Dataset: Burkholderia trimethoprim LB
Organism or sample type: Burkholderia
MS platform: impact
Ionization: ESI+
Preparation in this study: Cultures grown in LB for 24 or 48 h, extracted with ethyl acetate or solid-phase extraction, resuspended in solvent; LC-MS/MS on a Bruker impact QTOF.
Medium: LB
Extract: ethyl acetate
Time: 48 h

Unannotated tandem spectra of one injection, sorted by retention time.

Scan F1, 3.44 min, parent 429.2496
120.0807 5
183.1485 7
211.1438 100
212.1466 16
219.1114 15
233.1280 8

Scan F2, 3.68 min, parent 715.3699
295.0967 82
296.0997 12
313.1071 100
314.1101 13
331.1179 64
332.1219 9
505.2332 61
506.2369 17
523.2435 22
524.2462 7

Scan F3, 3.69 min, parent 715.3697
295.0966 88
296.0994 14
313.1073 100
314.1105 14
331.1179 64
332.1207 10
505.2334 73
506.2384 18
523.2441 29
524.2465 7

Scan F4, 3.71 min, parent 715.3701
295.0961 87
296.0991 13
313.1068 100
314.1099 13
331.1176 59
332.1196 7
505.2326 72
506.2359 17
523.2432 23
524.2469 7

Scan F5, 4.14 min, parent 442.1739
120.0814 6
197.1290 12
198.0526 100
199.0558 12
199.1297 33
233.1267 20
245.1284 34
246.1296 6
267.1103 75
268.1133 8

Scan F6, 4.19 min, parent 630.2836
245.1289 4
264.1021 100
265.1052 7
386.1625 29
386.6641 16
387.1647 3
389.1719 2

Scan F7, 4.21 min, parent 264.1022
120.0475 4
120.0811 5
151.0469 4
160.0516 4
169.0571 5
199.0633 6
219.0921 12
220.0957 5
245.1277 5
264.1042 100

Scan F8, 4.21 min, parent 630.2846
245.1285 4
264.1019 100
265.1045 5
386.1625 27
386.6640 11
387.1645 3
388.1676 3
389.1718 3
508.2227 3

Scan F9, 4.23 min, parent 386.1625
70.0656 4
120.0816 5
160.0508 4
245.1282 8
264.1018 100
265.1037 5
283.0746 14
301.0855 13
319.0955 9

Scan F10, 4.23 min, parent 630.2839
245.1283 5
264.1017 100
265.1037 7
386.1613 21
386.6629 11
387.1628 3
388.1665 2
389.1690 3
508.2216 3

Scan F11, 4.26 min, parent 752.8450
264.1014 100
265.1048 7
386.1620 13
386.6628 5
508.2222 16
508.7240 10
509.2233 3

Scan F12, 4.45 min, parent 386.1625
120.0805 5
140.0688 6
245.1290 10
264.1018 100
265.1039 7
283.0744 13
301.0865 9
319.0963 7

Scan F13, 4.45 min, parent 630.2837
245.1286 4
264.1020 100
265.1045 7
266.1006 2
386.1623 25
386.6643 14
387.1654 4
389.1726 4
508.2239 3

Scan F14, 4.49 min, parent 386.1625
120.0810 9
217.1334 7
228.0809 5
245.1279 11
264.1018 100
265.1052 6
283.0743 18
301.0869 12
319.0965 8

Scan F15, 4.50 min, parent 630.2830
245.1286 3
264.1019 100
265.1036 5
266.0981 2
386.1620 23
386.6643 12
387.1659 3
389.1703 3
508.2234 2

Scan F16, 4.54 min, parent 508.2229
245.1281 3
264.1017 35
265.1050 3
267.1100 100
268.1133 5
386.1610 3

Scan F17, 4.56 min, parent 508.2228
245.1286 2
264.1016 37
265.1040 2
267.1101 100
268.1129 5
386.1613 3

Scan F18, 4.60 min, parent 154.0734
70.0650 34
98.0473 5
110.0598 8
112.0260 6
154.0734 100

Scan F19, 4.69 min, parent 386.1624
120.0801 6
245.1278 14
264.1017 100
265.1035 5
283.0750 14
301.0866 10
319.0951 11

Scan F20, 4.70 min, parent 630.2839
245.1289 3
264.1015 100
265.1037 7
266.1012 2
386.1622 28
386.6637 12
387.1643 4
389.1710 2
508.2226 2

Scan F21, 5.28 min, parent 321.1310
177.1277 5
182.0836 9
214.0740 11
321.1303 100

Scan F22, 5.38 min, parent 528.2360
130.0649 33
243.0878 100
244.0905 13
286.1554 20
287.1571 5

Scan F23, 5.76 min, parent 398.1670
137.0685 5
180.0344 28
183.0223 5
198.0445 11
210.0448 9
227.1746 6
248.0966 5
266.1066 20
398.1668 100

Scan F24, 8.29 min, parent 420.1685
91.0536 7
119.0489 100
120.0527 12
146.0342 9
175.0609 12
231.1245 15
261.0764 11
265.1058 10
283.1197 7
420.1647 26

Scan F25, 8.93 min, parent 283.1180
83.0500 4
91.0538 11
119.0496 100
120.0521 10
281.1726 29
283.1191 5

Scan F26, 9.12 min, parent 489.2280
79.0543 2
103.0547 2
105.0698 100
106.0731 10
111.0443 2
119.0491 11
121.0658 4
249.1117 10
369.1713 4
489.2267 5

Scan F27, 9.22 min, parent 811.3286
409.1619 100
410.1668 20
411.1687 3
425.1493 40
426.1587 7
427.1365 2

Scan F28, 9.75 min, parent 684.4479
107.0856 4
119.0855 100
120.0890 9
135.0804 28
224.2374 23
225.2406 4
270.2425 19
281.1384 10
415.2111 48
416.2148 12

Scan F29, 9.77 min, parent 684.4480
107.0855 4
119.0854 100
120.0888 8
135.0804 29
224.2371 26
225.2404 4
270.2428 19
281.1385 9
415.2107 48
416.2140 12

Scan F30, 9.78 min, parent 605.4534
136.0757 36
165.0544 22
182.0813 56
224.2372 73
225.2405 12
270.2427 100
271.2464 17
314.1730 33
336.2167 46
337.2197 8

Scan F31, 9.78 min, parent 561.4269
109.1010 4
120.0808 37
166.0862 52
167.0897 4
224.2373 72
225.2411 12
270.2427 100
271.2462 17
292.1906 42
293.1938 7

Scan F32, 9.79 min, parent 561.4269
95.0856 4
120.0808 34
166.0863 47
167.0897 5
224.2372 69
225.2405 10
270.2425 100
271.2462 15
292.1905 42
293.1943 7

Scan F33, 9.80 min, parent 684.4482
107.0859 5
119.0856 100
120.0890 8
135.0804 29
224.2373 25
225.2402 4
270.2429 20
281.1389 8
415.2115 54
416.2150 13

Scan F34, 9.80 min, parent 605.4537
136.0759 20
165.0552 17
182.0813 39
224.2375 52
225.2404 9
270.2430 63
271.2467 11
314.1725 100
315.1764 17
336.2178 30

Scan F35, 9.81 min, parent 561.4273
95.0855 5
120.0808 49
166.0863 64
167.0898 6
224.2374 94
225.2406 14
270.2427 100
271.2461 17
292.1907 41
293.1941 7

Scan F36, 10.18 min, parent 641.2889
119.0855 41
166.0386 28
175.0448 7
233.0754 69
300.1120 57
367.1491 10
434.1845 100
434.6868 47
435.1882 17
641.2897 8

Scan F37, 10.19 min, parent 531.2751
91.0544 4
111.0444 2
119.0857 100
120.0891 10
133.0650 13
135.0806 4
263.1283 6
397.2010 3
531.2738 7

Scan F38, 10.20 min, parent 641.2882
119.0857 44
166.0391 28
175.0445 12
233.0760 91
242.0810 9
300.1123 62
367.1483 9
434.1850 100
434.6868 51
435.1875 14

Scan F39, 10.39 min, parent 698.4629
107.0857 4
119.0855 100
120.0889 10
129.0544 4
135.0805 29
238.2533 12
281.1386 8
284.2582 11
415.2114 43
416.2151 11

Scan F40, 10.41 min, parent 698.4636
107.0859 4
119.0856 100
120.0888 9
129.0547 4
135.0807 29
238.2533 15
281.1386 9
284.2587 14
415.2110 43
416.2154 12

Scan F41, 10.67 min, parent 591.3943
166.0864 16
223.1004 100
224.1047 16
226.2537 37
241.1111 98
259.1218 58
272.2582 20
277.1330 18
407.2469 28
425.2581 22

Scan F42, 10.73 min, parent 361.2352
299.2353 10
300.2383 2
361.2350 100

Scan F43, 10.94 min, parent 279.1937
81.0701 5
144.0449 9
149.0232 11
279.1931 100

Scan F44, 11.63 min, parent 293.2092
89.0600 4
293.2090 100

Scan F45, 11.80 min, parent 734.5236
266.2841 78
267.2878 13
312.2894 100
313.2930 19

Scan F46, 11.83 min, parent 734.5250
266.2840 81
267.2872 16
312.2894 100
313.2928 20

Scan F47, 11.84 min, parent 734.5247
266.2844 85
267.2881 14
312.2894 100
313.2929 22
314.2962 3

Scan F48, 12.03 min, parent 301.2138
86.0967 5
254.2833 11
301.2135 100

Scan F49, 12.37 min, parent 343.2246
88.0758 13
93.0698 6
102.0554 7
116.0701 18
121.1010 6
298.3104 16
327.2332 5
341.2296 7
343.2245 100

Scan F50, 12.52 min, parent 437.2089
195.0124 20
204.9812 18
235.0641 15
261.0437 33
279.0538 28
279.1061 19
297.0647 29
298.1326 29
307.1372 67
437.2076 100

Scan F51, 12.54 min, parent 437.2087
195.0122 17
204.9806 19
222.9913 14
261.0430 32
279.0536 27
279.1062 21
297.0644 21
298.1320 35
307.1374 73
437.2076 100

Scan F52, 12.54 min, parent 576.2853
223.0438 4
242.0694 4
251.0749 6
279.1062 5
301.1402 100
302.1435 10
307.1373 5
437.2072 34
437.7088 18
438.2101 6

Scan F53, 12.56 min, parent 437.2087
195.0126 17
204.9807 19
235.0642 13
261.0434 30
279.0541 30
279.1065 23
297.0648 22
298.1326 36
307.1379 81
437.2082 100

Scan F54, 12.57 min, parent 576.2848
223.0437 4
242.0700 4
251.0750 8
279.1064 5
301.1409 100
302.1444 10
307.1378 6
437.2083 40
437.7101 21
438.2111 6

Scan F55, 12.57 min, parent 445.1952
105.0333 22
149.0230 33
164.9642 12
197.0806 31
222.0261 21
250.0565 58
259.0611 16
278.0876 74
306.1188 100
324.9787 17

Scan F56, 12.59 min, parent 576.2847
223.0439 4
242.0696 4
251.0749 7
279.1066 5
301.1406 100
302.1444 10
307.1378 5
437.2079 35
437.7099 17
438.2115 6

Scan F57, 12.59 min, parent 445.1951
105.0332 29
149.0225 34
197.0804 43
202.9979 16
222.0246 20
250.0559 54
259.0619 15
278.0871 74
306.1184 100
307.1217 15

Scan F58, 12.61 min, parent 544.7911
136.9311 9
149.0233 13
192.9572 9
210.9674 9
405.7138 100
406.2158 41
406.7171 11
471.2186 28
489.2298 34
490.2291 7

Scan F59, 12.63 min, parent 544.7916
136.9304 9
149.0229 15
192.9581 9
405.7147 100
406.2151 52
406.7168 12
471.2193 20
472.2175 6
489.2294 37
490.2318 8

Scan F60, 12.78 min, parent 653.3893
375.2505 34
376.2537 8
595.3810 3
653.3864 100

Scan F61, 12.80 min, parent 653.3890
375.2511 36
376.2550 8
595.3812 3
653.3873 100

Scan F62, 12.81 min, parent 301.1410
261.0437 1
301.1409 100

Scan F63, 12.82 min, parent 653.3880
375.2507 29
376.2544 7
595.3793 3
653.3868 100

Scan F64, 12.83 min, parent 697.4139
120.0804 8
166.0866 13
167.0898 2
348.2537 10
349.2566 3
639.4080 2
697.4124 100

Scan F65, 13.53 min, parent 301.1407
80.0494 5
301.1404 100

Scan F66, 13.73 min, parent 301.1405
80.0490 5
301.1412 100

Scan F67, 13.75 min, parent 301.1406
80.0491 7
81.0699 3
95.0852 3
301.1409 100

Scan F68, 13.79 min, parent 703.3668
281.1355 4
365.1929 13
366.1950 2
425.2141 100
426.2185 24
427.2200 2

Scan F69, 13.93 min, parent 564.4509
283.1942 16
293.1793 6
295.2239 22
301.2052 6
311.1888 14
329.1990 9
347.2098 12
428.3329 100
428.8348 58
429.3355 16

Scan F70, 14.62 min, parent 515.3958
112.0277 24
131.0015 11
223.0483 21
231.1428 42
295.1947 15
313.2055 12
350.2577 100
350.7594 40
387.2411 17
515.3956 38

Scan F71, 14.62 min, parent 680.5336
231.1427 15
350.2577 80
350.7596 35
351.2604 8
353.2661 100
354.2697 17
387.2427 3
515.3960 37
515.8976 23
516.3997 9

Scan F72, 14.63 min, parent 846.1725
350.2578 100
350.7593 46
351.2604 11
351.7627 3
352.2543 2
359.2632 3
515.3958 38
515.8978 25
516.3989 9
680.5335 3

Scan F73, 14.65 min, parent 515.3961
112.0279 23
223.0487 20
231.1427 36
295.1944 14
313.2045 11
350.2571 100
350.7588 40
351.2604 10
387.2415 14
515.3954 35

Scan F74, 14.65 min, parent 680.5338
231.1425 13
350.2572 78
350.7590 35
351.2600 9
353.2654 100
354.2691 17
387.2412 3
515.3951 35
515.8969 24
516.3981 9

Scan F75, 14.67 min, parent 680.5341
231.1425 12
350.2574 75
350.7592 32
351.2606 8
353.2659 100
354.2692 16
387.2413 3
515.3957 33
515.8976 22
516.3993 8

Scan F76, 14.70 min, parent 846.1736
350.2578 100
350.7594 42
351.2609 10
351.7625 2
352.2557 2
359.2626 3
515.3955 36
515.8972 23
516.3984 8
680.5327 2

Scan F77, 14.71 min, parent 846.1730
350.2579 100
350.7596 41
351.2613 11
351.7620 2
352.2555 3
515.3962 35
515.8976 22
516.3999 8
516.9016 2
680.5349 2

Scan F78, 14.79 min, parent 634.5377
301.1409 5
304.2607 35
305.2640 7
353.2663 100
354.2685 19

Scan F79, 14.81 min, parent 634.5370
301.1403 3
304.2607 36
305.2637 6
353.2657 100
354.2696 21

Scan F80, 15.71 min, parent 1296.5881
659.2868 100
660.2902 36
977.4348 15
977.9376 18
978.4406 10
1293.0775 22
1293.5797 23
1294.0814 16
1294.5822 15
1296.5867 49

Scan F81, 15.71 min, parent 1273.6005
525.1797 2
581.2426 42
582.2458 13
583.2499 2
637.3051 100
638.3083 35
639.3115 7
1273.6024 51

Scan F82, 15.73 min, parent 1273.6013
581.2427 14
582.2462 4
637.3053 100
638.3085 34
639.3120 6
1273.6028 36

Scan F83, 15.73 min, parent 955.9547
525.1796 3
581.2426 31
582.2463 10
637.3051 100
638.3090 36
639.3116 8

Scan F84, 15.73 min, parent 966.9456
581.2418 37
582.2444 12
637.3047 100
638.3088 41
639.3113 11
654.3348 5
659.2869 85
660.2900 31
661.2933 6
966.9471 82

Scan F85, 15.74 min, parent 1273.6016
581.2434 18
582.2468 5
637.3055 100
638.3093 41
639.3121 8
1273.6036 28

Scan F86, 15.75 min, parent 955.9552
525.1794 3
581.2422 32
582.2458 10
637.3047 100
638.3087 36
639.3114 8

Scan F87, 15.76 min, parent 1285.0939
637.3050 100
638.3088 36
659.2869 66
660.2900 21
966.4453 11
966.9465 12
1273.6034 41
1274.6077 29
1275.6122 11
1285.0962 20

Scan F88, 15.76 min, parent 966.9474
581.2421 31
582.2453 11
637.3043 100
638.3085 36
639.3127 7
654.3317 3
659.2867 82
660.2892 28
661.2924 7
966.9476 69

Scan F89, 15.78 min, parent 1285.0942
581.2438 11
637.3053 100
638.3088 38
659.2879 69
660.2916 24
966.9473 10
1273.6056 40
1274.6073 30
1275.6123 14
1285.0955 23

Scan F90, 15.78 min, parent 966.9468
581.2422 34
582.2468 12
637.3058 100
638.3090 37
639.3114 7
654.3356 4
659.2867 75
660.2908 27
661.2941 7
966.9463 77

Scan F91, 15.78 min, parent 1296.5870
659.2878 100
660.2914 37
661.2939 7
977.4359 22
977.9384 23
978.4389 15
1293.0808 8
1293.5828 9
1294.0900 8
1296.5887 45

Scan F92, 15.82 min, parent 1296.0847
659.2870 100
660.2908 37
661.2928 7
977.4357 18
977.9373 19
978.4406 11
978.9409 5
1293.0768 5
1293.5911 7
1296.0872 36

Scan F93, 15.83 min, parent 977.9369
637.3047 5
638.3090 2
659.2870 100
660.2909 38
661.2924 8
974.4263 2
974.9335 6
975.4390 5
975.9478 4
977.9373 71

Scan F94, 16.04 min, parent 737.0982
112.0275 3
245.1583 13
378.2901 25
378.7910 9
379.2915 4
381.2970 100
382.3015 8
557.4418 19
557.9426 11
558.4467 5

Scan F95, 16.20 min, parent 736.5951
245.1584 5
378.2892 47
378.7914 20
379.2926 6
381.2975 100
382.3016 19
557.4430 23
557.9448 16
558.4456 7

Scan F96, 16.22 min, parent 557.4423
112.0274 28
223.0482 22
245.1585 78
254.1650 16
323.2256 16
341.2372 16
378.2889 100
378.7902 45
415.2742 24
557.4421 73

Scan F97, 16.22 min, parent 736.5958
245.1583 5
378.2886 49
378.7905 23
379.2919 6
381.2973 100
382.3011 21
557.4427 23
557.9446 15
558.4456 6

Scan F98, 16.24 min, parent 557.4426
112.0275 28
131.0011 14
223.0486 22
245.1585 74
323.2253 19
341.2375 14
378.2887 100
378.7912 44
415.2717 23
557.4431 80

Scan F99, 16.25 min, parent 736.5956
245.1580 4
378.2888 44
378.7904 21
379.2924 6
381.2971 100
382.3007 19
557.4423 20
557.9438 15
558.4459 6

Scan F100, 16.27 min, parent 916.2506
378.2895 100
378.7912 48
379.2926 12
379.7935 3
557.4433 43
557.9443 30
558.4457 12
558.9487 4
736.5981 3
737.0997 4

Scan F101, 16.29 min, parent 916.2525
378.2896 100
378.7910 48
379.2931 12
379.7930 3
557.4427 46
557.9447 32
558.4457 13
558.9484 4
736.6006 4
737.0981 4

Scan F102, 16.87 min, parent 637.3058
83.0493 5
147.1162 32
260.9920 11
337.0240 42
338.0279 6
393.0857 58
394.0909 11
637.3035 100

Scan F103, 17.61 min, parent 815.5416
813.5319 3
815.5425 100

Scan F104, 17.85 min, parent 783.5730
301.1410 8
393.2969 100
394.3004 21
395.3061 3
413.2654 48
414.2691 13

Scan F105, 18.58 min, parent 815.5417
219.1738 4
813.5269 10
815.5427 100

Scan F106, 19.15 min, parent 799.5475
194.1271 2
195.0025 3
797.5312 8
799.5463 100

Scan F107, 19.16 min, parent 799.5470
195.0023 1
797.5303 14
799.5451 100

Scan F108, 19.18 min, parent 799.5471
194.1274 1
195.0009 3
272.1035 1
797.5308 38
799.5468 100

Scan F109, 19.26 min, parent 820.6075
93.0706 6
133.1014 6
135.1160 5
197.0808 36
820.6097 100

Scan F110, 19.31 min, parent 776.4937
111.0438 7
119.0854 100
120.0883 9
124.0870 4
129.0538 5
133.0653 7
197.0812 19
731.4379 8
732.4391 4
776.4963 28

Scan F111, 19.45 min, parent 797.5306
195.0026 3
797.5320 100

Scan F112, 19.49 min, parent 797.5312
195.0003 4
797.5312 100

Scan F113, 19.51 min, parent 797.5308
195.0024 3
797.5305 100

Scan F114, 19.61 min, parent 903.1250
117.0904 6
900.1461 10
900.6514 11
903.1254 100

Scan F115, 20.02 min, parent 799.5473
195.0030 4
797.5321 18
799.5466 100

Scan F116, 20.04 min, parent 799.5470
341.1353 5
797.5294 22
799.5449 100

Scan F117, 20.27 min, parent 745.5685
86.0601 6
151.0832 16
152.0666 4
197.0892 6
433.3033 60
434.3064 13
563.5001 3
745.5679 100

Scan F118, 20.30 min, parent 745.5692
86.0595 4
151.0835 17
152.0679 2
197.0892 7
223.0677 2
433.3023 66
434.3052 15
435.3094 2
745.5674 100
